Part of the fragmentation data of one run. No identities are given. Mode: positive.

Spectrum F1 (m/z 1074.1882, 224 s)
183.153|23
187.108|4
189.120|10
211.142|12
238.105|4
286.176|100
287.181|7
384.699|5
385.248|17
386.248|4
428.135|4
590.304|4
712.983|4
812.687|4
896.041|4
946.317|5
946.433|5
978.813|5
979.124|7
979.456|5
979.822|4
1012.157|4

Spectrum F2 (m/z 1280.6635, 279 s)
169.097|32
183.151|28
211.145|46
226.118|100
245.124|27
268.168|52
318.144|37
340.162|43
367.234|49
410.237|67
437.218|30
473.240|42
480.321|32
566.332|57
578.299|29
1038.050|43
1053.922|28
1135.610|57
1136.111|87
1136.599|67
1137.613|27
1242.706|29

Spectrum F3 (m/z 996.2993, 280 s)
115.085|20
136.075|24
169.097|23
183.148|35
197.127|22
211.144|24
226.117|100
227.101|34
240.165|21
245.126|43
268.172|21
410.239|23
473.239|22
487.292|20
566.331|24
576.326|23
578.303|26
579.308|24
675.345|20
677.399|19
692.035|19
692.376|22

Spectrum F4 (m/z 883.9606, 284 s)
115.088|29
120.079|44
136.076|50
169.095|33
183.148|47
198.126|40
211.144|61
217.133|27
226.120|100
227.119|27
233.130|28
245.128|24
268.166|22
282.182|22
340.160|55
410.238|42
437.212|23
465.216|27
473.242|29
566.334|28
683.368|22
816.643|22

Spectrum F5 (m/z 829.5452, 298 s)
110.070|20
115.085|27
129.101|20
173.128|16
183.149|16
197.130|17
198.123|28
208.104|19
211.145|36
217.135|30
226.120|100
227.125|18
233.126|28
261.122|27
318.138|21
323.178|25
340.190|15
354.170|26
387.202|15
426.236|16
507.223|24
552.313|13

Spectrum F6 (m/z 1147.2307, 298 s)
115.086|21
183.147|49
211.143|41
226.118|100
227.122|20
309.153|29
323.171|26
339.205|17
342.183|16
354.178|18
408.264|16
436.253|33
440.253|16
470.240|21
507.222|18
511.281|24
598.297|16
624.367|22
729.750|19
862.478|20
946.540|25
1143.650|18

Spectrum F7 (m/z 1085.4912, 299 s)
86.096|15
129.101|13
183.148|50
198.123|17
211.143|37
217.132|13
226.118|100
323.168|21
327.168|16
367.234|15
410.239|13
436.253|32
453.245|17
465.211|16
473.238|14
511.288|15
566.321|12
578.298|15
624.368|23
712.410|12
716.354|14
1060.629|12

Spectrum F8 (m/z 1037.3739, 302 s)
115.088|15
169.134|13
183.147|53
198.124|18
211.143|47
226.118|100
226.154|17
227.117|14
245.128|17
268.165|14
323.171|22
340.165|12
354.176|17
367.231|13
410.238|21
436.255|21
453.240|15
473.236|12
511.286|12
572.324|12
578.304|13
624.369|14

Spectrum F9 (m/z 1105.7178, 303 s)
86.098|16
115.088|12
120.080|16
129.106|16
169.130|17
183.148|84
198.125|31
211.144|48
217.128|13
226.118|100
227.116|14
233.129|12
268.165|16
323.172|27
324.224|13
425.251|14
436.253|21
480.317|18
550.330|15
598.302|15
663.420|13
1059.604|13

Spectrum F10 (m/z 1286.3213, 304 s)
129.102|14
183.147|38
211.143|38
226.119|100
227.121|18
323.171|24
327.168|17
339.205|14
354.175|15
408.262|21
436.255|46
452.287|14
453.247|15
470.247|15
511.284|26
598.309|28
624.369|44
626.379|14
640.377|16
834.507|15
862.478|17
1143.642|15

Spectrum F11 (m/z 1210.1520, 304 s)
115.089|17
183.147|36
198.122|19
211.143|43
226.119|100
228.136|19
245.126|18
268.167|20
282.180|19
318.145|20
323.171|28
344.198|16
408.257|17
410.235|20
422.239|17
436.253|39
453.248|25
454.249|18
480.323|26
511.285|22
889.523|16
1143.635|25

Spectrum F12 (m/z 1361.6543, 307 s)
169.097|40
183.148|45
198.125|36
211.145|36
226.119|100
245.130|18
268.166|34
323.172|22
340.160|19
410.235|29
436.257|36
437.231|17
453.237|19
473.234|16
480.309|16
511.286|26
535.319|24
550.319|16
566.317|16
624.366|33
1059.612|21
1143.656|16

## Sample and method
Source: Homo sapiens
Acquired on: maXis
Study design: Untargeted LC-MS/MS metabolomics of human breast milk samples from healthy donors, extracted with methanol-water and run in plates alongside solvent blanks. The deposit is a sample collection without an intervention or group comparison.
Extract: methanol-water (4:1)
Method: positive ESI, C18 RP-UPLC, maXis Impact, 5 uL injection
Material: breast milk
Clinical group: healthy
MassIVE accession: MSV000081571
